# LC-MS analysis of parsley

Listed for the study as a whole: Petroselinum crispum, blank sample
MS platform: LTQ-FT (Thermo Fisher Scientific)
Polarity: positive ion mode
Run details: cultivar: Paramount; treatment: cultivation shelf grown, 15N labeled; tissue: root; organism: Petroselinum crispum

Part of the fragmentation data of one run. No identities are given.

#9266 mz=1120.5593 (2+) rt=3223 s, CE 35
(641.508,13) / (866.468,9) / (990.616,25) / (1098.933,100) / (1102.589,43) / (1107.017,77)

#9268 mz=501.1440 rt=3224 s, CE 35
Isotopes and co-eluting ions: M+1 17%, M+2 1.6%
(163.059,35) / (303.070,29) / (319.975,11) / (321.001,81) / (324.390,7) / (325.004,26) / (338.904,69) / (457.427,13) / (482.195,10) / (482.937,100)

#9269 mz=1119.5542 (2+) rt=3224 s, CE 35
(737.404,100) / (1101.053,71) / (1101.826,59)

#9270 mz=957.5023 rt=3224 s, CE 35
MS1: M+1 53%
(581.852,13) / (687.396,10) / (709.418,19) / (762.239,10) / (790.719,13) / (911.169,11) / (913.344,23) / (921.390,11) / (933.963,100) / (938.716,36)

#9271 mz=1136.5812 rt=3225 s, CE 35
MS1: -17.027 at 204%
(495.475,20) / (757.484,100) / (992.854,89) / (1007.102,22) / (1013.962,57) / (1091.071,22) / (1119.815,32)

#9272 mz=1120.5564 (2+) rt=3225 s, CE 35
(990.386,42) / (1083.653,80) / (1102.719,100)

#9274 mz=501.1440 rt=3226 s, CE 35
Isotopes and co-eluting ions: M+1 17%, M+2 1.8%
(162.981,43) / (303.044,26) / (320.140,11) / (320.917,66) / (324.946,26) / (338.302,12) / (338.992,45) / (457.434,14) / (482.291,13) / (483.059,100)

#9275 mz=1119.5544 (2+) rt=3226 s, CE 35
(783.549,16) / (891.753,33) / (1101.971,100) / (1230.207,47)

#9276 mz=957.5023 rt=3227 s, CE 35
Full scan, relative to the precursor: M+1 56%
(479.333,49) / (688.726,68) / (725.441,71) / (774.707,47) / (861.559,82) / (913.421,63) / (921.513,100) / (927.108,69) / (939.748,54) / (940.948,67)

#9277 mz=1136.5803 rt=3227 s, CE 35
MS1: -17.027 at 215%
(667.624,89) / (741.238,100) / (1033.341,37) / (1075.840,70)

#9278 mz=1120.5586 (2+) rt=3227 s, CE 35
(770.465,15) / (819.374,31) / (958.466,21) / (990.229,21) / (1016.665,100) / (1021.878,10) / (1102.583,39) / (1297.837,18) / (1372.420,16) / (1531.495,47)

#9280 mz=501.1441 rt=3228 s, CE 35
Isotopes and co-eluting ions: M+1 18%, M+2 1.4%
(162.975,35) / (302.966,23) / (320.871,71) / (325.027,27) / (338.937,66) / (446.909,6) / (457.335,15) / (465.085,7) / (482.332,13) / (483.004,100)

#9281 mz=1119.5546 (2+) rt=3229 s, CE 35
(897.073,25) / (933.053,100) / (1003.373,48) / (1055.499,47) / (1089.544,20) / (1100.834,26) / (1101.506,73) / (1287.646,57) / (1398.426,63)

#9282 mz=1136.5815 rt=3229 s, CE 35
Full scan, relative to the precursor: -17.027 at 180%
(528.438,72) / (729.870,100) / (745.451,27) / (885.448,58) / (941.710,55) / (953.340,19)

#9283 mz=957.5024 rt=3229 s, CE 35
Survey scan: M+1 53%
(294.989,17) / (585.225,40) / (633.503,19) / (699.427,36) / (705.747,22) / (760.884,23) / (906.661,97) / (913.500,17) / (921.398,19) / (939.625,100)

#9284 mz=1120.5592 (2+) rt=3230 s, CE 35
(577.260,16) / (687.652,13) / (760.771,27) / (778.921,28) / (860.490,9) / (932.637,24) / (1000.731,100) / (1072.878,34) / (1484.930,49)

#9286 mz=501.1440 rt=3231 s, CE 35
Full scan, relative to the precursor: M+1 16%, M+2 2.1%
(162.997,23) / (285.064,6) / (302.914,17) / (320.258,14) / (321.051,51) / (324.919,29) / (338.882,39) / (446.991,5) / (457.455,17) / (482.919,100)

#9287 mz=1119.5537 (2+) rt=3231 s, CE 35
(406.186,54) / (407.435,13) / (777.076,43) / (785.451,27) / (894.478,51) / (939.705,59) / (1075.449,18) / (1078.824,86) / (1101.307,100)

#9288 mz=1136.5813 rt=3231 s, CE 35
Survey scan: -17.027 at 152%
(699.600,60) / (757.704,28) / (811.346,42) / (969.009,76) / (991.418,69) / (1053.040,100) / (1057.725,45) / (1092.828,35) / (1119.864,21)

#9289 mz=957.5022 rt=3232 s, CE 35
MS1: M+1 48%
(455.842,39) / (752.094,65) / (795.612,53) / (827.236,56) / (864.834,95) / (871.190,68) / (873.832,42) / (920.560,41) / (923.461,42) / (938.874,100)

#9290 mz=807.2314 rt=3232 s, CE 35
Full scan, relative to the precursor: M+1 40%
(271.096,90) / (313.145,2) / (433.234,10) / (475.217,3) / (501.188,3) / (519.205,100) / (520.149,3) / (559.463,6) / (721.302,3) / (789.293,3)

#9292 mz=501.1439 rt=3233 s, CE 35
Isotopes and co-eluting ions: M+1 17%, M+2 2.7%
(163.018,33) / (302.985,20) / (320.892,67) / (324.984,27) / (338.908,69) / (379.413,8) / (446.940,6) / (457.283,26) / (482.194,15) / (483.131,100)

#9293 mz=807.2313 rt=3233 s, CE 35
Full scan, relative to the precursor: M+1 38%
(271.100,84) / (313.190,2) / (433.185,11) / (475.194,3) / (501.126,2) / (519.199,100) / (520.166,3) / (559.347,6) / (721.224,3) / (789.379,3)

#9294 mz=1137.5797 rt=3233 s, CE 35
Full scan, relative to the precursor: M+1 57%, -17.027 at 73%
(353.652,36) / (711.572,27) / (733.565,100) / (756.733,67) / (995.396,39) / (1009.102,62) / (1075.920,25) / (1077.282,27) / (1090.154,29) / (1112.590,97)

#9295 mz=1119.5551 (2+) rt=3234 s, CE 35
(435.379,74) / (513.496,45) / (610.065,69) / (737.054,72) / (948.490,54) / (954.436,51) / (1039.416,100) / (1099.572,48) / (1102.015,79) / (1309.938,58)

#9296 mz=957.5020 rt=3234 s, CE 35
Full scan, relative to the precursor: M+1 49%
(442.891,72) / (651.280,25) / (691.446,23) / (751.407,30) / (795.469,100) / (867.770,29) / (927.741,48) / (929.593,39) / (935.710,45) / (939.376,26)

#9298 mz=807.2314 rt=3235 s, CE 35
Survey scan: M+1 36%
(271.106,86) / (313.151,1) / (433.141,10) / (475.352,4) / (501.284,4) / (519.216,100) / (520.092,2) / (559.424,7) / (721.290,2) / (789.359,2)

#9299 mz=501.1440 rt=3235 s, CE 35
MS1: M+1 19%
(162.854,24) / (253.150,11) / (303.151,19) / (320.947,66) / (325.057,25) / (339.040,53) / (457.328,26) / (465.237,18) / (482.412,32) / (483.140,100)

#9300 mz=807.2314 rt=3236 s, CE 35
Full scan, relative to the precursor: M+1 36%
(271.114,75) / (272.090,5) / (433.248,9) / (475.209,4) / (501.319,3) / (519.200,100) / (520.223,9) / (559.277,6) / (721.287,2) / (789.398,3)

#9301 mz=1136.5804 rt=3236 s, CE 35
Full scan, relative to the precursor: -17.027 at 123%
(519.392,30) / (577.454,56) / (727.462,68) / (744.378,40) / (813.783,40) / (897.343,98) / (908.889,42) / (940.458,48) / (1080.102,56) / (1119.250,100)
